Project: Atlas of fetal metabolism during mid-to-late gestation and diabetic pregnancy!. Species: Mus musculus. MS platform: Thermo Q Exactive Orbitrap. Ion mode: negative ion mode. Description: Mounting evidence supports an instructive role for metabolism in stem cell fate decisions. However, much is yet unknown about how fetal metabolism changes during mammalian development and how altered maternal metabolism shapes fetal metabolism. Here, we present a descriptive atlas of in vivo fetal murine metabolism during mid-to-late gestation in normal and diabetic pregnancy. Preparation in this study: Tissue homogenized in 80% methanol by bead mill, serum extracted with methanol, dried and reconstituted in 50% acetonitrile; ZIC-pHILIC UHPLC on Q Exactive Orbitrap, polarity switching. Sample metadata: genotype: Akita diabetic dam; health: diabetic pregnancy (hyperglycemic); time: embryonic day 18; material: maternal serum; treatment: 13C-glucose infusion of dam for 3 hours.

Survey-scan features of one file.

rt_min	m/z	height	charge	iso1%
18.41	94.9545	2.0e4	-	-
18.47	210.9248	6.9e4	-	-
18.47	266.0096	3.5e4	-	-
18.47	240.8887	3.0e4	-	-
18.47	408.8060	2.1e4	-	-
18.47	492.7885	2.0e4	-	-
18.47	470.8079	1.9e4	-	-
18.47	296.8550	1.6e4	-	-
18.47	312.8740	1.5e4	-	-
18.47	325.1829	1.5e4	-	-
18.53	174.9164	3.1e4	-	-
18.53	327.9836	2.4e4	-	-
18.53	308.8810	1.8e4	-	-
18.53	287.9915	1.7e4	-	-
18.53	310.8843	1.6e4	-	-
18.53	192.9145	1.6e4	-	-
18.59	270.8921	7.9e4	-	-
18.59	292.8740	2.7e4	-	-
18.59	358.8454	2.2e4	-	-
18.59	222.0196	1.8e4	-	-
18.59	464.8073	1.8e4	-	-
18.59	101.9793	1.8e4	-	-
18.59	386.8246	1.6e4	-	-
18.65	392.8329	4.1e4	-	-
18.65	352.8400	2.4e4	-	-
18.65	552.7546	1.9e4	-	-
18.65	393.9551	1.8e4	-	-
18.65	558.7615	1.5e4	-	-
18.71	370.8506	5.5e4	1	17
18.71	330.8584	4.0e4	-	-
18.71	430.8167	1.9e4	-	-
18.71	280.8813	1.9e4	-	-
18.71	400.8661	1.5e4	-	-
18.83	120.0109	1.6e4	-	-
18.89	536.7806	2.4e4	-	-
18.89	442.8279	2.3e4	-	-
18.89	454.8339	1.8e4	-	-
18.89	498.7962	1.5e4	-	-
18.95	334.8944	4.2e4	-	-
18.95	476.8148	2.8e4	-	-
18.95	426.8535	1.6e4	-	-
19.01	183.0273	1.1e5	-	-
19.01	184.9872	3.6e4	-	-
19.07	266.9281	3.5e4	-	-
19.13	228.9306	2.3e5	-	-
19.13	200.9559	9.4e4	-	-
19.13	182.9869	9.0e4	-	-
19.13	294.9022	8.1e4	-	-
19.13	158.9424	4.5e4	-	-
19.19	101.0592	3.2e5	-	-
19.19	171.9587	2.1e4	-	-
19.19	94.9689	2.0e4	-	-
19.19	146.9644	1.6e4	-	-
19.19	514.7989	1.4e4	-	-
19.25	182.9343	1.1e5	-	-
19.25	300.9156	2.4e4	-	-
19.31	224.9145	3.7e4	-	-
19.31	460.8407	2.3e4	-	-
19.31	103.9973	2.0e4	-	-
19.37	188.9378	3.4e5	-	-
19.37	206.9485	1.3e5	-	-
19.37	312.9129	3.1e4	-	-
19.37	264.9073	1.8e4	-	-
19.43	183.0293	9.8e4	-	-
19.43	182.9303	9.3e4	-	-
19.43	182.9551	7.7e4	-	-
19.43	320.8892	2.8e4	-	-
19.49	182.9961	3.5e4	-	-
19.61	182.9803	2.6e4	-	-
19.61	438.8590	1.6e4	-	-
19.66	154.9457	3.9e4	-	-
19.78	184.9514	2.8e4	-	-
19.78	260.9224	2.5e4	-	-
19.78	492.8334	2.0e4	-	-
19.84	101.0592	3.1e5	-	-
19.84	182.9369	1.2e5	-	-
19.84	182.9560	8.4e4	-	-
19.84	376.8589	7.9e4	1	17
19.84	178.9740	3.9e4	-	-
19.84	355.8765	2.6e4	-	-
19.90	316.8910	2.4e4	-	-
19.90	136.9605	1.8e4	-	-
20.03	78.9574	2.3e4	-	-
20.08	182.9542	8.4e4	-	-
20.14	182.8980	1.2e5	-	-
20.14	182.9871	9.3e4	-	-
20.20	101.0592	3.2e5	-	-
20.20	194.9509	2.1e5	-	-
20.20	185.0279	2.9e4	-	-
20.20	184.9299	2.1e4	-	-
20.26	184.9514	2.7e4	-	-
20.26	184.9527	2.4e4	-	-
20.32	234.9436	5.2e4	-	-
20.32	256.9012	2.7e4	-	-
20.32	182.9449	2.6e4	-	-
20.38	332.8949	9.7e4	1	18
20.38	184.9309	3.7e4	-	-
20.38	342.8712	2.3e4	-	-
20.38	430.8714	1.9e4	-	-
20.38	95.0035	1.9e4	-	-
20.50	182.9469	3.7e4	-	-
20.50	184.9855	3.5e4	-	-
20.50	182.9808	3.2e4	-	-
20.50	436.8241	2.9e4	-	-
20.50	182.9420	1.6e4	-	-
20.56	276.9002	4.0e4	-	-
20.56	255.9175	3.7e4	-	-
20.62	336.8665	8.1e4	-	-
20.62	184.8937	3.5e4	-	-
20.62	256.9147	2.5e4	-	-
20.67	254.9180	3.1e5	-	-
20.67	182.9492	2.3e4	-	-
20.74	182.9974	2.9e4	-	-
20.74	386.8453	1.7e4	-	-
20.79	183.0275	1.1e5	-	-
20.79	182.9371	1.1e5	-	-
20.85	120.9707	2.3e5	-	-
20.91	182.9902	1.1e5	-	-
20.91	184.9878	4.0e4	-	-
20.91	354.9019	2.5e4	-	-
20.91	232.9358	2.3e4	-	-
20.97	235.9523	2.7e4	-	-
21.03	182.8957	9.2e4	-	-
21.03	194.9630	3.1e4	-	-
21.03	416.8307	2.1e4	-	-
21.03	94.9816	1.8e4	-	-
21.03	156.9473	1.5e4	-	-
21.09	370.8921	2.4e4	-	-
21.15	354.8770	1.4e5	-	-
21.21	182.9784	4.4e4	-	-
21.21	292.9152	3.8e4	-	-
21.21	118.9499	3.0e4	-	-
21.27	414.8814	1.7e4	-	-
21.32	232.9483	4.4e4	-	-
21.32	330.9205	3.7e4	-	-
21.32	245.9764	1.7e4	-	-
21.38	182.9874	9.2e4	-	-
21.38	184.9329	3.8e4	-	-
21.50	315.8839	3.7e4	-	-
21.50	436.8649	1.5e4	-	-
21.56	526.8457	1.9e4	-	-
21.62	316.8815	2.0e4	-	-
21.68	254.9296	3.6e4	-	-
21.68	276.9247	3.6e4	-	-
21.68	184.9856	3.4e4	-	-
21.68	176.9404	3.2e4	-	-
21.68	372.9131	1.9e4	-	-
21.68	198.9162	1.5e4	-	-
21.73	328.9236	3.5e5	1	16
21.73	154.9582	1.1e5	-	-
21.73	173.9686	2.6e4	-	-
21.79	94.9688	1.8e4	-	-
21.85	251.9461	5.0e4	-	-
21.85	184.9518	2.6e4	-	-
21.90	314.8846	2.1e5	-	-
21.90	492.8583	2.2e4	-	-
21.96	182.9366	1.1e5	-	-
21.96	288.0692	2.1e4	-	-
21.96	566.8379	1.6e4	-	-
22.02	294.9103	7.2e4	-	-
22.02	176.9344	6.5e4	-	-
22.02	198.9481	3.4e4	-	-
22.08	252.9434	3.6e4	-	-
22.08	96.9585	2.0e4	-	-
22.08	174.9659	1.7e4	-	-
22.14	182.9792	3.7e4	-	-
22.14	124.0387	3.1e4	-	-
22.14	352.8944	2.2e4	-	-
22.14	74.0232	2.0e4	-	-
22.14	630.7762	1.4e4	-	-
22.25	250.9466	4.9e5	-	-
22.25	172.9688	4.4e5	-	-
22.25	448.8689	1.6e4	-	-
22.31	154.9706	7.3e4	-	-
22.31	184.8917	3.1e4	-	-
22.31	447.9942	2.1e4	-	-
22.37	134.9839	9.4e4	-	-
22.37	243.9794	4.7e4	-	-
22.48	114.9500	4.7e4	-	-
22.48	184.9308	3.1e4	-	-
22.54	112.9343	2.2e4	-	-
22.60	109.0391	2.7e4	-	-
22.60	125.0340	1.6e4	-	-
22.60	121.0391	1.5e4	-	-
22.60	83.0235	1.5e4	-	-
22.65	162.9588	7.0e4	-	-
22.65	179.0544	3.4e4	-	-
22.65	106.0394	2.9e4	-	-
22.65	525.9708	1.6e4	-	-
22.65	136.0500	1.5e4	-	-
22.71	290.0281	6.9e4	-	-
22.71	312.0099	6.9e4	-	-
22.71	134.9715	6.1e4	-	-
22.71	520.8066	3.2e4	-	-
22.71	377.9813	3.1e4	-	-
22.71	272.9206	2.5e4	-	-
22.71	234.9312	2.2e4	-	-
22.71	316.0434	1.8e4	-	-
22.71	415.8430	1.7e4	-	-
22.77	272.0177	4.4e4	-	-
